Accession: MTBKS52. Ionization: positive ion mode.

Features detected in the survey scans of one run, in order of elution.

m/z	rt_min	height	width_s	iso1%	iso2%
801.557	17.14	2.9e1	5	-	-
498.497	17.14	2.6e1	6	-	-
444.346	17.14	1.5e1	6	-	-
305.162	17.14	1.2e1	5	-	-
693.478	17.14	1.0e1	4	-	-
645.605	17.15	4.1e1	8	-	-
694.712	17.15	3.7e1	7	-	-
637.634	17.15	3.1e1	3	-	-
844.660	17.16	3.3e1	5	-	-
716.690	17.16	3.1e1	3	-	-
581.592	17.17	5.0e1	6	-	-
419.326	17.17	4.5e1	11	-	-
549.518	17.17	4.1e1	7	-	-
1356.955	17.17	1.5e1	3	-	-
484.381	17.17	1.4e1	3	-	-
681.501	17.17	5.0e1	4	-	-
675.641	17.17	3.1e1	5	-	-
506.480	17.17	2.3e1	6	-	-
226.957	17.17	1.5e1	3	-	-
514.540	17.17	1.4e1	2	-	-
711.695	17.17	1.4e1	4	-	-
149.938	17.17	1.2e1	4	-	-
524.516	17.18	4.8e1	7	-	-
753.529	17.18	4.2e1	6	-	-
443.335	17.18	3.9e1	5	-	-
445.322	17.18	3.1e1	11	-	-
597.629	17.18	2.8e1	7	-	-
702.410	17.18	2.5e1	7	-	-
496.487	17.18	2.3e1	7	-	-
693.703	17.18	2.3e1	7	-	-
961.582	17.18	2.2e1	3	-	-
261.139	17.18	2.0e1	3	-	-
516.452	17.18	1.8e1	4	-	-
102.095	17.18	1.8e1	14	-	-
533.365	17.18	1.5e1	7	-	-
558.495	17.19	3.0e1	3	-	-
526.438	17.19	2.4e1	7	-	-
415.299	17.19	2.4e1	9	-	-
893.505	17.19	2.3e1	4	-	-
480.452	17.19	2.1e1	5	-	-
1348.931	17.19	1.9e1	4	-	-
735.545	17.19	1.5e1	4	-	-
575.528	17.20	4.5e1	12	-	-
399.320	17.20	3.5e1	7	-	-
419.321	17.20	3.5e1	8	-	-
559.500	17.20	2.5e1	13	-	-
528.545	17.20	1.8e1	3	-	-
341.273	17.20	1.8e1	5	-	-
614.562	17.21	4.3e1	5	-	-
599.521	17.21	3.6e1	6	-	-
598.626	17.21	2.5e1	5	-	-
511.498	17.21	2.4e1	4	-	-
671.628	17.21	2.2e1	6	-	-
888.540	17.21	1.4e1	4	-	-
678.685	17.22	4.7e1	6	-	-
659.636	17.22	3.1e1	5	-	-
698.234	17.22	2.8e1	6	-	-
129.992	17.22	2.5e1	15	-	-
712.664	17.22	2.4e1	5	-	-
597.513	17.22	2.0e1	3	-	-
697.526	17.22	2.0e1	3	-	-
503.428	17.22	1.7e1	3	-	-
536.517	17.23	4.9e1	16	-	-
607.597	17.23	4.8e1	3	-	-
570.600	17.23	3.4e1	10	-	-
666.704	17.23	3.2e1	5	-	-
573.506	17.23	3.0e1	4	-	-
686.200	17.23	2.5e1	5	-	-
498.508	17.23	2.1e1	5	-	-
625.541	17.23	1.9e1	3	-	-
528.428	17.23	1.9e1	3	-	-
512.422	17.23	1.4e1	4	-	-
577.550	17.23	5.1e1	10	-	-
605.575	17.23	5.1e1	3	-	-
629.571	17.23	4.0e1	4	-	-
684.204	17.23	3.9e1	6	-	-
413.272	17.23	3.9e1	5	-	-
487.372	17.23	3.5e1	18	-	-
561.518	17.23	3.3e1	5	-	-
547.502	17.23	2.9e1	7	-	-
647.629	17.24	4.5e1	5	-	-
702.688	17.24	4.3e1	6	-	-
563.531	17.24	4.3e1	11	-	-
553.556	17.24	4.2e1	9	-	-
670.642	17.24	3.1e1	4	-	-
685.216	17.24	3.0e1	7	-	-
693.684	17.24	2.9e1	4	-	-
761.580	17.24	2.1e1	4	-	-
544.495	17.24	1.9e1	4	-	-
672.634	17.25	4.6e1	4	-	-
623.641	17.25	4.3e1	4	-	-
653.650	17.25	4.1e1	5	-	-
265.969	17.25	2.7e1	16	-	-
555.573	17.25	2.4e1	6	-	-
112.089	17.25	2.4e1	20	-	-
711.659	17.25	2.0e1	4	-	-
492.453	17.25	1.8e1	6	-	-
555.455	17.25	1.4e1	4	-	-
541.455	17.25	1.3e1	5	-	-
407.348	17.25	1.1e1	6	-	-
